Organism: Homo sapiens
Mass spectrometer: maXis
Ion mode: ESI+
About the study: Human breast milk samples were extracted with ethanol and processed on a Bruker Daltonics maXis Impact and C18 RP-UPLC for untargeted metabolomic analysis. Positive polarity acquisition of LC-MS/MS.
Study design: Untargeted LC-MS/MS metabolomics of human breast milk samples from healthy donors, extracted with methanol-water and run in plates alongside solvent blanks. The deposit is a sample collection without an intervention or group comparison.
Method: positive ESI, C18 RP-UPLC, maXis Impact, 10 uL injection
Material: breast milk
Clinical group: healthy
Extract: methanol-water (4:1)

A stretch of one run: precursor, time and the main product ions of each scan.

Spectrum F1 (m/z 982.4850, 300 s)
strong (>30%): 183.150 211.143 226.119 354.178
medium (5-30%): 101.073 110.071 129.102 197.129 198.120 199.144 200.136 209.093 212.148 227.125 230.112 242.152 252.108 298.174 309.156 323.167 325.186 326.180 327.166 340.202 356.188 436.252 453.242 470.239 511.284 572.326 598.307 599.304 624.364 674.358 729.409 946.521

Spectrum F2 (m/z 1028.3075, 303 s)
strong (>30%): 183.149 198.124 199.144 226.116 354.180 436.249
medium (5-30%): 101.070 115.086 169.131 171.148 211.143 212.142 227.121 309.156 312.228 323.174 339.195 355.184 359.212 388.170 396.229 405.209 415.256 448.234 453.243 470.246 511.285 535.314 552.319 598.302 615.368 624.370 661.365 697.385 862.483 890.037

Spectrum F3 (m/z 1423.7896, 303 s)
strong (>30%): 226.117 436.257 624.366
medium (5-30%): 129.104 183.150 201.124 211.144 215.136 226.154 227.123 323.170 327.164 339.209 342.185 388.165 409.266 437.261 440.248 452.294 483.288 484.784 487.239 511.290 596.390 598.298 625.369 640.878 862.476 1016.077 1016.322 1059.614 1189.919 1190.164 1312.090 1416.994 1423.792

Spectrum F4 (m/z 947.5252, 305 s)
strong (>30%): 183.149 226.118
medium (5-30%): 110.067 136.075 184.151 197.127 198.124 211.142 212.139 217.126 226.155 233.127 252.105 260.109 323.166 327.165 351.202 354.177 421.276 436.217 436.249 437.259 453.244 502.289 507.219 507.288 565.323 566.329 577.322 598.316 604.341 624.372 625.379 648.444 785.374 862.490

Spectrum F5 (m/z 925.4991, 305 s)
strong (>30%): 183.148 211.144 226.118
medium (5-30%): 84.044 115.085 129.067 129.101 136.074 197.130 198.123 212.143 226.155 243.150 260.105 268.128 268.161 308.204 327.166 339.200 340.195 354.177 369.247 414.234 453.248 507.212 511.283 512.277 578.305 598.305 599.314 624.362 626.386 640.359 666.357 753.444 922.010

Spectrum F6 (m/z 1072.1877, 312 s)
strong (>30%): 183.148 211.144 226.118 245.129 323.170 598.307
medium (5-30%): 110.076 183.110 197.129 198.122 205.114 226.155 243.104 243.151 268.160 294.180 310.214 327.161 354.180 436.259 437.254 448.223 453.241 455.251 470.239 473.767 507.221 599.304 626.882 640.369 662.428 697.377 753.442 875.544 893.492 934.507

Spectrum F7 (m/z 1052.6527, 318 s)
strong (>30%): 183.148 198.125 226.119 245.129 323.176 436.256 624.376
medium (5-30%): 84.046 159.090 169.135 197.126 203.123 211.147 212.139 217.131 226.152 227.117 231.115 260.110 310.211 354.173 367.239 397.247 408.260 422.236 437.260 480.313 508.221 511.285 625.382 648.454 677.386 697.387 890.016 933.520 946.525

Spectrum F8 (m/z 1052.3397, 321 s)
strong (>30%): 169.133 183.149 197.129 211.142 226.117 354.177 624.372
medium (5-30%): 110.073 136.074 169.096 198.123 203.119 226.150 227.122 233.126 243.143 257.119 282.175 311.171 323.169 327.169 365.203 436.252 453.246 453.281 466.226 507.223 511.287 554.359 598.309 625.377 663.405 677.384 713.429 776.459 791.468

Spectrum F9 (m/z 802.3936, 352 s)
strong (>30%): 337.272
medium (5-30%): 220.038 250.049 338.280 339.284 556.316 557.303 604.318 784.371
weak (<5%): 147.114 184.068 205.084 221.043 272.938 291.011 324.080 337.327 387.994 389.119 406.852 437.198 472.015 485.982 487.854 496.074 545.282 558.071 586.312 622.363 638.620 640.373 678.917 712.964 718.960 724.987 802.390

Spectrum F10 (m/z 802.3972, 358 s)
strong (>30%): 337.273 338.273 556.301
medium (5-30%): 140.070 152.071 170.081 188.090 220.037 294.067 538.292 539.299 557.309 558.307 568.301 586.309 587.319 604.323 766.376
weak (<5%): 98.068 109.027 121.104 122.061 149.101 184.079 250.052 338.311 339.281 350.142 369.171 393.081 433.123 434.915 460.285 478.296 479.289 605.336

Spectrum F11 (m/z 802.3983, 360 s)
strong (>30%): 337.274 556.304
medium (5-30%): 122.062 140.072 152.071 170.082 188.093 220.035 294.071 338.278 478.299 538.296 539.298 557.305 586.316 766.374
weak (<5%): 82.980 123.120 133.102 152.125 184.072 205.130 213.162 238.943 276.056 339.288 421.295 479.292 557.356 558.312 570.684 605.333 621.079 631.432 784.379 802.391

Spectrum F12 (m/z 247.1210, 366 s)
strong (>30%): 211.104 229.109 247.122
medium (5-30%): 115.009 123.079 135.007 147.032 159.048 164.081 171.093 187.101 189.095 190.072 203.059 229.075 229.148

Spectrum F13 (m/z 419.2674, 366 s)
strong (>30%): 247.121 265.132
medium (5-30%): 211.100 229.111 266.135 283.141
weak (<5%): 248.125 267.133 419.267

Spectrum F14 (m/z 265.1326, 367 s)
strong (>30%): 247.121 265.132
medium (5-30%): 211.098 229.112 230.112 248.124
weak (<5%): 104.999 127.007 128.962 153.015 163.039 165.047 172.051 173.054 183.038 212.107 247.281 253.206 262.226

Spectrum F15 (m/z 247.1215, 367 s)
strong (>30%): 247.121
medium (5-30%): 97.966 123.104 153.006 170.009 175.027 186.073 211.103 229.116
weak (<5%): 154.075 173.050 230.117

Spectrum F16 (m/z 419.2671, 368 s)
strong (>30%): 247.121 265.132
medium (5-30%): 211.101 229.110 248.125 266.136 283.143
weak (<5%): 230.111 419.270

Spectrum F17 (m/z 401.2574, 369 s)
strong (>30%): 247.120 265.131
medium (5-30%): 211.103 229.112 249.153 266.136 267.137 283.143
weak (<5%): 157.012 163.079 185.139 203.178 205.082 217.113 243.058 245.065 247.086 248.133 249.195 265.180 268.043 269.129 284.150 294.875 297.105 347.097

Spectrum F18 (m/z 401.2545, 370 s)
strong (>30%): 247.119 265.132
medium (5-30%): 115.019 141.022 151.032 202.986 206.077 211.102 211.159 218.008 227.069 229.113 247.225 248.120 249.159 250.156 266.131 281.037 283.144 288.071 328.202 345.145
weak (<5%): 105.069 133.083 135.971 184.117 188.959 189.001 200.918 209.082 211.062 223.100 285.143 296.922 321.064 325.142

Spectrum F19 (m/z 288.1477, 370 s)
strong (>30%): 247.122 265.131
medium (5-30%): 150.945 162.134 206.943 211.102 212.107 229.110 230.110 244.060 247.086 266.139 272.256 283.140
weak (<5%): 98.995 106.087 115.039 128.987 148.965 175.074 179.056 181.947 197.090 203.090 204.922 208.969 225.059 229.077 237.935 281.100

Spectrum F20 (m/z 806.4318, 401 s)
strong (>30%): 341.305 560.334
medium (5-30%): 140.070 152.071 188.098 220.038 276.067 294.077 342.306 482.318 542.322 543.325 561.334 562.336 590.347 608.361 806.422
weak (<5%): 110.090 122.059 170.076 250.042 350.145 368.148 442.940 542.365 549.502 561.077 573.341 591.356 599.746 609.352 650.077 682.947 770.445 771.418 788.411

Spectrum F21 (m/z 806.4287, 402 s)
strong (>30%): 341.305 560.333
medium (5-30%): 122.058 140.068 170.079 188.090 206.100 220.037 268.067 342.314 542.325 561.337 590.346 608.362 770.403
weak (<5%): 95.088 107.051 134.062 149.022 173.131 183.150 192.931 222.044 250.048 343.338 482.315 511.093 548.331 557.345 562.357 571.062 572.343 577.363 655.202 742.700 771.409

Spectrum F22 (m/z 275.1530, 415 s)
strong (>30%): 275.153
medium (5-30%): 239.132 257.142 258.146
weak (<5%): 79.052 91.056 98.980 110.979 111.006 111.051 119.017 128.057 139.009 141.018 143.003 149.058 165.038 173.070 174.987 193.071 195.042 199.088 201.024 205.085 218.091 224.854 226.136 240.142 256.261 259.118

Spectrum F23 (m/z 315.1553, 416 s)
strong (>30%): 239.133 275.153 293.165
medium (5-30%): 105.036 110.958 179.055 219.174 257.140 258.145 269.090 276.154 277.159 277.189 291.123 311.173
weak (<5%): 84.958 98.982 133.103 150.067 168.979 174.124 174.997 176.991 219.042 223.098 229.089 240.060 240.162 255.234 270.075 271.106 280.025 294.177 297.154 309.139 310.148

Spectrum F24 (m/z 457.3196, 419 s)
strong (>30%): 275.153 293.163
medium (5-30%): 239.132 257.141 276.156 277.183 294.167 311.172
weak (<5%): 258.143

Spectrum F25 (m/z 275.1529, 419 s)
strong (>30%): 275.152
medium (5-30%): 239.133 257.145
weak (<5%): 115.005 134.050 146.994 147.044 169.014 171.973 172.983 179.165 187.023 193.071 205.045 212.146 219.062 223.153 240.135 241.112 258.153 261.136 265.964 268.941 273.125

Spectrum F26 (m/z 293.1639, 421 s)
strong (>30%): 275.153 293.163
medium (5-30%): 239.133 257.143 258.143 276.157
weak (<5%): 123.017 129.070 131.985 142.086 181.048 193.071 194.861 205.070 227.063 231.083 233.187 257.187 257.307 277.153 277.213

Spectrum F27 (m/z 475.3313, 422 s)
strong (>30%): 275.152 293.162
medium (5-30%): 239.130 257.144 276.155 294.166 311.173
weak (<5%): 84.960 99.048 122.064 135.080 155.020 163.027 176.990 229.004 230.024 258.145 277.163 289.021 292.301 294.117 298.173 330.078 335.220 457.314 475.334

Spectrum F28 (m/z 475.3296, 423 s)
strong (>30%): 275.153 293.163
medium (5-30%): 239.134 257.142 258.148 276.158 294.162
weak (<5%): 143.079 216.091 311.178 316.182 318.990 335.197 370.991 439.298 457.315 475.324

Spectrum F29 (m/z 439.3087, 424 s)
strong (>30%): 275.152 293.162
medium (5-30%): 239.131 257.144 276.154 279.147 294.164 311.172 338.315
weak (<5%): 83.093 127.047 132.067 143.085 149.095 170.994 197.074 206.037 207.008 210.960 230.116 242.090 258.148 275.221 275.345 284.083 285.298 293.130 311.926 312.089 325.101 349.179 371.163 384.155 400.998

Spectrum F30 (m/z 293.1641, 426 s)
strong (>30%): 275.151 293.161
medium (5-30%): 118.926 239.134 257.141 276.156
weak (<5%): 86.978 105.067 129.073 153.018 172.946 181.049 185.078 190.967 212.941 223.091 228.975 234.124 240.134 258.139 266.160 277.174 280.154

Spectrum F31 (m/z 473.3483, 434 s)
strong (>30%): 149.012 167.022 217.127 223.050 285.172 303.184 321.195 322.223 359.211 377.221
medium (5-30%): 111.120 112.027 121.033 131.002 211.209 218.126 224.055 267.166 285.244 286.180 304.185 305.185 322.732 323.228 339.200 341.199 360.215
weak (<5%): 95.088 109.101 185.043 226.135 268.166 286.238 332.231 340.227 378.218

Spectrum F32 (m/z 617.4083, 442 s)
strong (>30%): 315.166 333.173
medium (5-30%): 86.099 135.003 184.079 210.070 261.132 275.072 303.169 316.165 316.962 317.170 334.169 334.223 335.189 353.018 353.977 354.206 356.214 365.131 374.994 383.030 408.959 420.123 428.827 432.114 472.055 475.992 479.534 481.690 540.010 571.024

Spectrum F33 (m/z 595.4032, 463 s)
strong (>30%): 317.178 335.189
medium (5-30%): 318.182 336.192
weak (<5%): 301.203 337.198 353.204 358.201

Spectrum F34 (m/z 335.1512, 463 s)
strong (>30%): 131.000 189.007 191.005 317.178
medium (5-30%): 140.985 142.979 143.000 146.996 149.008 153.024 154.997 157.016 160.986 161.012 165.014 167.027 168.998 170.996 174.991 177.026 178.976 181.010 185.011 185.030 187.004 191.040 192.045 197.004 203.022 209.017 209.089 213.016 281.106 318.183 331.128 333.149

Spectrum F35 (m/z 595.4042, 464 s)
strong (>30%): 317.178 335.190
medium (5-30%): 318.184 336.192
weak (<5%): 301.203 319.210 337.193 353.210

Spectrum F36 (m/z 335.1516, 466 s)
strong (>30%): 317.178
medium (5-30%): 131.089 140.986 142.997 146.996 151.009 153.021 154.998 166.995 167.022 169.014 170.996 172.991 174.988 175.019 177.023 184.982 185.014 186.999 189.006 190.005 191.008 191.038 198.022 201.007 203.039 205.019 209.016 210.997 223.085 225.047 231.051 267.082 318.185 330.124 333.149

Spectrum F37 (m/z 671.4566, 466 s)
strong (>30%): 317.178 335.190 337.205
medium (5-30%): 315.193 318.183 319.201 320.192 336.200 338.213 355.216 393.229
weak (<5%): 107.015 107.086 120.967 129.020 167.020 176.999 183.160 184.072 257.994 317.374 324.134 339.188 378.775 397.067 669.398

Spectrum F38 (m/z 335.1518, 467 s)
strong (>30%): 140.986 170.996 189.006 317.179
medium (5-30%): 91.053 93.074 122.973 131.002 142.982 143.002 144.007 148.987 149.010 151.008 153.995 155.984 165.020 165.130 167.005 168.010 172.996 173.050 174.993 177.017 179.066 185.008 191.033 197.017 198.013 203.025 263.054 277.094 279.101 307.163 318.180 333.158

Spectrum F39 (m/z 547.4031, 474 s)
strong (>30%): 311.189 329.200
medium (5-30%): 293.177 312.191 330.204
weak (<5%): 294.179 329.282 331.230 352.223

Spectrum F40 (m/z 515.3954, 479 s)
strong (>30%): 223.048 231.141 313.203 331.217 350.258 387.242
medium (5-30%): 112.028 112.994 131.002 149.014 167.020 240.147 295.197 296.199 313.273 314.208 332.217 333.220 349.228 350.758 388.241 389.244 405.252 406.257
weak (<5%): 113.031 185.033 223.135 241.056 265.048 314.275 350.324 351.251 352.187 354.230 359.265 369.225
